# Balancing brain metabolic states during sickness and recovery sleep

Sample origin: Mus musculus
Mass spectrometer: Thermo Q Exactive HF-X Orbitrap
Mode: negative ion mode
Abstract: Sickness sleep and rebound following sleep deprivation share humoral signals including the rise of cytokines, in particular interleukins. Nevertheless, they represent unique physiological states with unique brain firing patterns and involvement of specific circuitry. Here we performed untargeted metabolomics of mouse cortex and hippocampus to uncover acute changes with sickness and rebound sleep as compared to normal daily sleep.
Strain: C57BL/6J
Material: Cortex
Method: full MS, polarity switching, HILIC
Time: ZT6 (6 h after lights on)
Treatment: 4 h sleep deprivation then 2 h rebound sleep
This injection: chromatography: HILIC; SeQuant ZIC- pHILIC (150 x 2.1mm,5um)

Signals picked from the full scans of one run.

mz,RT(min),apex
100.9874,16.04,2.7e5
143.1076,16.06,3.0e6
244.9055,16.06,2.6e6
408.8546,16.06,1.1e6
375.8687,16.06,9.2e5
487.8184,16.06,8.2e5
646.7652,16.06,5.3e5
620.7835,16.06,4.0e5
673.7658,16.06,4.0e5
666.7618,16.06,3.6e5
699.7475,16.06,3.3e5
566.7826,16.06,2.7e5
116.9594,16.08,3.0e6
355.8725,16.08,9.4e5
401.8503,16.08,8.8e5
434.8362,16.08,8.3e5
381.8541,16.08,6.8e5
454.8326,16.08,6.4e5
628.7704,16.08,4.0e5
513.7999,16.08,3.3e5
460.8179,16.08,3.2e5
480.8143,16.08,3.1e5
601.7703,16.08,2.7e5
562.7984,16.08,2.7e5
416.8417,16.10,2.3e6
350.8699,16.10,2.1e6
456.8343,16.10,7.9e5
409.8373,16.10,5.7e5
442.8233,16.10,5.6e5
495.8056,16.10,4.7e5
552.7877,16.10,4.5e5
486.8155,16.10,4.5e5
522.8060,16.10,4.4e5
462.8195,16.10,4.4e5
363.8596,16.10,4.2e5
407.8356,16.10,3.5e5
383.8559,16.10,3.5e5
468.8047,16.10,3.4e5
574.7694,16.10,3.1e5
310.8774,16.12,2.8e6
446.8228,16.12,7.2e5
340.8584,16.12,6.4e5
380.8510,16.12,5.3e5
472.8082,16.12,4.7e5
538.7801,16.12,4.3e5
450.8103,16.12,4.1e5
424.8286,16.12,3.9e5
389.8413,16.12,3.7e5
314.8794,16.12,3.7e5
288.8954,16.12,3.1e5
284.8981,16.12,3.1e5
93.0345,16.13,3.8e6
121.0293,16.13,3.7e6
178.9339,16.13,2.7e6
326.8513,16.13,2.0e6
366.8438,16.13,1.4e6
274.8869,16.13,1.4e6
432.8155,16.13,1.4e6
462.7971,16.13,5.0e5
296.8946,16.13,4.1e5
161.9573,16.13,4.0e5
554.7536,16.13,3.4e5
488.7824,16.13,3.2e5
182.9311,16.15,4.0e6
260.8795,16.15,3.3e6
112.0515,16.15,1.6e6
234.8943,16.15,1.6e6
382.8177,16.15,1.2e6
154.9153,16.15,1.0e6
200.9418,16.15,9.5e5
448.7895,16.15,9.3e5
396.8249,16.15,5.1e5
356.8326,16.15,4.6e5
140.9395,16.15,4.1e5
262.8776,16.15,3.8e5
304.8693,16.15,3.6e5
478.7708,16.15,3.6e5
244.9314,16.15,3.4e5
328.8495,16.15,2.7e5
342.8251,16.17,1.9e6
290.8608,16.17,9.6e5
464.7633,16.17,8.0e5
194.9078,16.17,6.0e5
412.7989,16.17,4.3e5
344.8232,16.17,3.8e5
252.9050,16.17,3.5e5
494.7448,16.17,3.0e5
184.9292,16.17,2.6e5
398.7916,16.19,9.5e5
480.7373,16.19,8.2e5
372.8064,16.19,5.5e5
334.8506,16.19,2.7e5
116.9691,16.19,2.7e5
121.0293,16.21,4.0e6
101.0606,16.21,3.9e6
276.8534,16.21,3.5e6
138.0195,16.21,3.4e6
94.9902,16.21,2.4e6
358.7992,16.21,2.3e6
414.7657,16.21,1.3e6
496.7114,16.21,1.0e6
320.8432,16.21,8.9e5
278.8515,16.21,6.8e5
428.7728,16.21,5.5e5
420.7996,16.21,3.7e5
498.7094,16.21,3.7e5
510.7185,16.21,3.4e5
548.6746,16.21,3.1e5
143.1076,16.23,3.1e6
416.7636,16.23,3.5e5
116.9696,16.23,3.5e5
596.6680,16.23,3.2e5
552.6783,16.23,2.8e5
160.9452,16.23,2.7e5
112.0515,16.25,1.6e6
160.9653,16.25,3.1e5
128.0352,16.27,3.9e6
250.8683,16.27,2.9e6
172.9258,16.27,4.5e5
360.8617,16.27,2.9e5
336.8173,16.29,3.5e6
260.9054,16.29,3.2e6
430.7394,16.29,2.1e6
96.9695,16.29,1.8e6
216.9156,16.29,1.6e6
312.8687,16.29,1.4e6
298.8612,16.29,1.3e6
177.9312,16.29,1.3e6
156.9134,16.29,1.1e6
89.0243,16.29,9.5e5
119.0015,16.29,8.9e5
141.9734,16.29,8.7e5
398.8174,16.29,5.8e5
254.8716,16.29,5.5e5
183.9651,16.29,4.2e5
438.7714,16.29,3.9e5
300.8594,16.29,3.0e5
242.8948,16.29,2.8e5
374.7730,16.30,4.2e6
512.6851,16.30,1.8e6
84.0090,16.30,1.6e6
436.7734,16.30,1.2e6
210.8817,16.30,4.4e5
614.6396,16.30,4.1e5
240.8572,16.30,4.0e5
536.7301,16.30,3.6e5
390.7785,16.30,3.4e5
268.8789,16.30,2.8e5
138.0195,16.32,3.3e6
129.0919,16.32,2.3e6
294.8254,16.32,1.7e6
474.7294,16.32,6.6e5
612.6419,16.32,4.4e5
650.5980,16.32,4.2e5
568.6523,16.32,4.2e5
252.8664,16.32,4.1e5
476.7273,16.32,2.9e5
412.8250,16.32,2.7e5
87.0450,16.34,2.9e6
306.8347,16.34,1.7e6
74.9677,16.34,6.2e5
488.7367,16.34,4.3e5
570.6500,16.34,3.0e5
664.6052,16.34,2.7e5
528.6904,16.34,2.7e5
112.0515,16.36,1.7e6
526.6926,16.38,6.2e5
564.6486,16.38,4.5e5
626.6494,16.38,3.5e5
128.0351,16.40,3.9e6
84.0090,16.40,1.4e6
388.7804,16.40,1.2e6
444.7468,16.40,6.1e5
450.7809,16.40,4.2e5
362.8013,16.40,2.7e5
78.9590,16.42,2.7e6
308.8328,16.42,3.5e5
350.8245,16.44,1.1e6
128.0352,16.45,3.9e6
94.9902,16.45,2.4e6
174.9521,16.45,6.3e5
540.7000,16.45,6.2e5
483.7660,16.45,3.5e5
395.7839,16.45,3.1e5
134.0471,16.47,1.2e6
502.7442,16.47,1.1e6
716.6646,16.47,4.1e5
524.7257,16.47,2.9e5
387.7971,16.47,2.8e5
464.7879,16.49,1.9e6
112.0515,16.49,1.7e6
171.1389,16.49,1.5e6
290.8608,16.49,6.8e5
486.7701,16.49,5.1e5
678.7084,16.49,4.5e5
456.8014,16.49,3.0e5
121.0293,16.51,3.8e6
426.8320,16.51,1.8e6
700.6906,16.51,2.9e5
448.8142,16.53,8.5e5
602.7967,16.53,7.9e5
640.7526,16.53,5.8e5
662.7350,16.53,2.9e5
388.8764,16.55,1.8e6
96.9695,16.55,1.8e6
234.8943,16.55,7.5e5
106.0409,16.55,3.5e5
101.0607,16.57,4.1e6
143.1076,16.57,3.1e6
84.0090,16.57,1.7e6
410.8582,16.57,1.1e6
174.9748,16.57,8.5e5
174.9368,16.57,6.7e5
624.7786,16.57,4.8e5
78.9590,16.59,2.9e6
191.0196,16.59,5.1e5
174.9731,16.61,3.7e5
121.0294,16.62,4.0e6
174.9521,16.62,9.7e5
432.8404,16.62,3.0e5
586.8225,16.64,8.1e5
196.9385,16.66,3.7e6
87.0450,16.66,3.1e6
96.9695,16.66,2.0e6
564.8405,16.66,1.4e6
93.0012,16.66,1.0e6
93.0345,16.68,4.1e6
219.1753,16.68,3.5e6
143.1076,16.68,3.3e6
129.0919,16.68,2.5e6
171.1390,16.68,1.6e6
176.9606,16.68,1.5e6
394.8842,16.68,4.9e5
740.8057,16.68,3.4e5
101.0607,16.70,4.1e6
78.9590,16.70,3.1e6
157.1232,16.74,4.4e6
138.0195,16.74,3.7e6
87.0451,16.74,3.2e6
372.9022,16.74,2.5e6
84.0090,16.74,1.6e6
175.9598,16.76,1.4e6
174.9619,16.77,7.4e5
174.9368,16.77,6.9e5
129.0920,16.79,2.3e6
272.8874,16.79,3.6e5
196.8947,16.79,2.9e5
78.9590,16.81,3.1e6
275.8817,16.81,7.5e5
121.0294,16.83,4.2e6
143.1076,16.83,3.1e6
129.0919,16.83,2.3e6
73.0294,16.83,1.9e6
179.0559,16.85,7.7e5
176.9357,16.85,3.9e5
94.9805,16.87,4.3e6
78.9590,16.87,3.3e6
174.9520,16.89,1.0e6
570.8484,16.89,4.0e5
196.9385,16.91,3.4e6
129.0920,16.91,2.1e6
96.9695,16.91,2.0e6
121.0294,16.92,4.0e6
219.1753,16.92,3.5e6
196.9385,16.98,3.4e6
256.8712,16.98,3.8e5
548.8664,17.00,2.0e6
73.0294,17.00,1.9e6
112.0515,17.00,1.8e6
134.0471,17.00,1.2e6
89.0243,17.00,9.3e5
724.8326,17.00,4.4e5
121.0294,17.02,4.1e6
219.1753,17.02,3.6e6
87.0451,17.02,3.2e6
78.9590,17.02,3.2e6
176.9606,17.02,1.5e6
94.9929,17.02,3.4e5
138.0195,17.04,3.9e6
143.1076,17.06,3.1e6
166.9936,17.06,1.3e6
174.9751,17.06,8.4e5
174.9488,17.06,3.0e5
96.9695,17.08,2.0e6
84.0090,17.09,1.4e6
212.9124,17.11,1.7e6
174.9521,17.11,9.0e5
219.1753,17.13,3.5e6
174.9363,17.13,3.5e5
174.9635,17.13,3.5e5
96.9696,17.15,1.8e6
238.8916,17.15,6.9e5
174.9609,17.17,9.7e5
128.0352,17.19,4.3e6
174.9528,17.19,8.0e5
106.0409,17.19,5.1e5
156.9498,17.19,2.8e5
196.9384,17.24,2.9e6
129.0919,17.24,2.4e6
272.9239,17.24,8.0e5
158.9502,17.24,3.5e5
121.0293,17.26,4.1e6
84.0089,17.26,1.2e6
101.0607,17.30,3.8e6
171.1389,17.30,1.6e6
138.0195,17.32,3.6e6
219.1752,17.32,3.5e6
87.0450,17.32,3.1e6
176.9606,17.34,1.4e6
174.9600,17.34,9.4e5
156.9489,17.34,3.0e5
128.0352,17.36,4.2e6
106.0409,17.38,5.3e5
87.0450,17.39,3.2e6
94.9805,17.41,4.3e6
121.0293,17.41,4.1e6
94.9902,17.43,2.4e6
143.1075,17.45,3.2e6
112.0515,17.45,1.8e6
94.9928,17.45,3.8e5
332.9099,17.45,3.8e5
84.0090,17.47,1.6e6
156.9423,17.47,2.8e5
101.0606,17.49,3.9e6
78.9590,17.51,3.1e6
166.9935,17.51,1.3e6
93.0012,17.51,9.7e5
174.9634,17.51,2.8e5
73.0294,17.53,1.9e6
219.1752,17.54,3.5e6
174.9521,17.54,8.5e5
216.9251,17.54,6.3e5
94.9928,17.54,3.5e5
143.1076,17.58,3.2e6
112.0515,17.60,1.6e6
121.0293,17.62,4.1e6
129.0921,17.62,2.4e6
96.9695,17.62,2.1e6
89.0243,17.62,9.8e5
78.9590,17.64,3.2e6
93.0012,17.64,9.5e5
87.7311,17.64,3.2e5
128.0352,17.66,4.4e6
878.8136,17.66,2.8e5
93.0344,17.70,4.2e6
143.1075,17.70,3.5e6
96.9695,17.70,2.2e6
174.9522,17.70,1.1e6
115.0399,17.70,8.8e5
121.0293,17.71,4.1e6
351.9238,17.73,8.3e5
85.0294,17.73,3.8e5
138.0195,17.75,3.7e6
214.9365,17.75,1.0e6
93.0012,17.75,1.0e6
352.9246,17.75,8.3e5
358.9063,17.75,4.8e5
101.0606,17.77,4.1e6
219.1752,17.77,3.4e6
129.0919,17.77,2.4e6
94.9928,17.77,4.6e5
157.1232,17.85,4.3e6
78.9590,17.85,3.0e6
548.8540,17.85,4.3e5
121.0293,17.86,4.1e6
136.0514,17.88,3.1e5
68.0140,17.88,3.0e5
87.0450,17.90,2.9e6
129.0919,17.90,2.3e6
94.9902,17.90,2.3e6
166.9935,17.92,1.2e6
156.9422,17.94,2.7e5
78.9590,17.96,3.0e6
196.9384,17.96,2.4e6
372.8900,17.96,5.8e5
87.0450,17.98,3.3e6
96.9695,17.98,2.1e6
94.9909,17.98,2.0e6
73.0294,17.98,2.0e6
112.0515,17.98,1.8e6
134.0471,17.98,1.1e6
702.8491,17.98,7.6e5
219.1752,18.00,3.2e6
93.0012,18.00,9.5e5
102.0559,18.00,7.0e5
94.9928,18.00,4.7e5
171.1390,18.01,1.7e6
179.0558,18.03,9.7e5
87.0450,18.05,2.9e6
93.0012,18.05,9.1e5
174.9521,18.05,7.6e5
143.1076,18.07,3.2e6
174.0407,18.07,1.4e6
550.8300,18.07,5.7e5
129.0919,18.09,2.4e6
78.9590,18.13,2.9e6
87.0450,18.15,3.1e6
84.0090,18.15,1.5e6
115.0763,18.18,4.3e6
157.1232,18.18,4.3e6
